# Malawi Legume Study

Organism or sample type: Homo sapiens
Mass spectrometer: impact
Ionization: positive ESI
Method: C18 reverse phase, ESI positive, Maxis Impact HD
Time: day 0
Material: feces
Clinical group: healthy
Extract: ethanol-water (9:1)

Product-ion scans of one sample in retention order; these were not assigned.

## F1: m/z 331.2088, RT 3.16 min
105.033 3.7
106.041 2.9
109.100 2.6
123.115 2.3
124.074 2.0
129.110 4.0
135.004 2.3
136.074 2.0
137.968 2.4
139.116 2.4
147.117 2.2
149.060 56.7
150.058 2.8
151.071 2.0
159.084 2.4
173.132 2.9
174.028 2.6
177.013 2.0
193.057 2.3
217.085 2.0
220.918 2.0
228.912 2.0
266.945 2.4
288.984 2.6
311.199 2.6
315.089 2.5
329.191 8.9
331.209 100.0

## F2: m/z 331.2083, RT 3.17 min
149.059 100.0
329.191 6.3
331.210 72.8

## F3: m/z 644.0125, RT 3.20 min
122.076 6.5
149.052 6.3
159.092 5.7
211.093 5.5
216.052 6.3
249.082 8.2
272.177 7.6
294.124 5.7
330.030 6.5
354.179 5.9
384.926 8.8
391.177 5.5
391.280 6.7
415.968 5.5
419.654 6.7
447.193 5.5
457.063 5.9
476.840 6.3
479.216 6.9
503.011 5.9
515.898 5.7
582.211 5.7
583.134 6.3
584.216 6.9
602.008 13.0
640.998 22.7
641.488 6.3
644.011 100.0

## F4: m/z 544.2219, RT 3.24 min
93.053 8.6
135.116 9.1
156.074 12.4
177.082 11.2
180.104 70.2
187.111 13.0
208.942 8.6
215.137 35.1
217.101 9.4
225.163 8.9
242.063 19.2
251.180 12.1
294.165 12.1
303.170 100.0
304.166 13.9
326.122 8.9
337.093 10.6
365.089 10.0
399.085 9.4
399.786 10.9
409.237 8.9
439.095 11.8
441.369 9.7
442.138 8.6
443.187 8.9
495.330 9.1
508.055 12.1
544.217 10.3

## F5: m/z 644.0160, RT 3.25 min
121.063 8.5
149.058 7.7
187.144 7.2
234.069 7.7
246.191 7.2
269.130 8.3
320.094 8.3
321.219 10.9
343.169 7.7
369.082 7.5
398.206 10.9
424.075 11.2
426.199 8.0
478.014 8.0
489.830 9.6
517.083 8.3
526.254 10.7
536.950 7.5
540.063 9.6
579.143 8.8
639.122 8.5
640.292 7.7
641.004 13.6
641.250 8.8
641.341 9.3
641.516 8.8
642.312 7.5
644.018 100.0

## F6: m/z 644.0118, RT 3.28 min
84.038 7.2
177.051 7.5
180.106 14.1
180.852 7.2
226.101 8.6
321.233 8.3
336.962 8.0
340.145 9.7
343.242 10.5
354.082 9.1
375.022 7.8
409.141 11.1
417.138 7.5
418.090 8.0
434.260 8.6
444.962 8.0
450.465 8.9
481.344 8.0
496.146 7.8
497.308 10.0
521.038 8.6
521.232 8.9
582.016 7.8
617.960 8.0
621.266 7.8
641.000 18.0
642.282 9.4
644.009 100.0

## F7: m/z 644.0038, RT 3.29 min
149.056 8.7
168.038 6.4
171.115 6.2
209.034 5.4
213.073 5.0
235.063 5.8
254.053 5.6
272.119 5.0
301.806 6.2
322.951 4.8
327.132 4.8
333.153 4.8
375.124 5.2
395.230 5.6
398.978 5.8
440.535 4.6
448.921 5.6
461.971 5.2
490.796 5.2
498.308 6.0
499.189 4.8
517.080 4.6
552.247 5.4
602.120 6.4
622.023 8.7
641.001 4.6
641.344 7.3
644.012 100.0

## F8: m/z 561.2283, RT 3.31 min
144.041 7.6
165.937 7.0
179.054 8.1
195.026 8.6
202.053 7.0
206.938 7.3
211.160 9.1
212.005 7.3
219.084 7.3
223.108 6.8
228.127 7.3
239.101 9.7
348.121 9.7
365.097 7.6
396.951 7.3
431.695 7.8
434.210 10.4
436.169 11.5
438.159 8.4
453.168 7.0
466.208 8.9
491.047 7.3
501.154 8.4
505.335 7.3
518.222 8.6
519.197 7.0
556.969 10.2
561.234 100.0

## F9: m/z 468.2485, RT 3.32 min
101.058 5.9
102.068 7.6
136.069 5.5
143.081 5.5
150.059 6.4
156.078 7.0
157.103 6.1
168.084 5.9
176.977 5.9
180.102 8.3
196.997 8.8
200.053 6.6
211.124 15.3
213.133 5.9
271.138 9.8
281.199 6.4
284.151 6.8
285.156 12.5
286.163 14.7
329.160 7.9
343.179 10.3
344.174 77.1
344.266 8.3
345.175 13.4
351.130 7.2
357.232 5.9
466.294 7.2
468.252 100.0

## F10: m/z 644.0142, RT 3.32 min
86.097 8.6
164.069 9.1
174.056 7.5
185.129 9.4
193.131 7.2
210.017 8.9
211.047 11.8
219.986 8.3
252.134 12.1
309.951 7.0
379.052 6.7
406.042 7.8
418.932 6.7
429.141 10.2
455.993 8.0
456.184 8.6
504.758 7.2
523.194 7.0
530.053 7.2
532.912 8.6
537.990 7.5
545.329 7.5
545.681 7.0
584.003 7.5
626.205 8.3
631.745 8.0
641.322 11.5
644.008 100.0

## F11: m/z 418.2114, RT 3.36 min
109.028 5.0
154.091 4.8
166.089 4.7
167.079 6.1
191.095 4.7
218.086 5.2
227.962 5.5
233.107 10.9
234.114 5.0
235.123 13.2
235.177 4.7
246.043 4.7
249.140 6.8
250.144 5.9
251.106 5.8
259.092 4.5
293.120 5.9
294.134 100.0
295.076 5.0
295.142 16.7
305.983 5.6
319.200 4.7
320.676 5.3
324.315 5.5
372.305 5.5
404.237 4.8
416.278 6.5
418.217 63.2

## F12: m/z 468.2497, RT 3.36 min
120.083 9.3
130.078 6.9
164.038 7.1
167.100 8.0
211.127 15.7
212.127 9.9
222.138 9.3
225.136 18.1
226.144 6.2
237.131 9.3
269.133 7.3
270.137 9.1
271.146 20.5
283.149 8.0
285.158 23.1
286.165 17.7
291.098 6.9
299.158 7.5
317.061 8.4
343.164 26.9
344.129 22.8
344.173 100.0
345.175 15.9
352.167 7.3
371.237 10.3
444.259 8.8
466.228 7.5
468.253 96.5
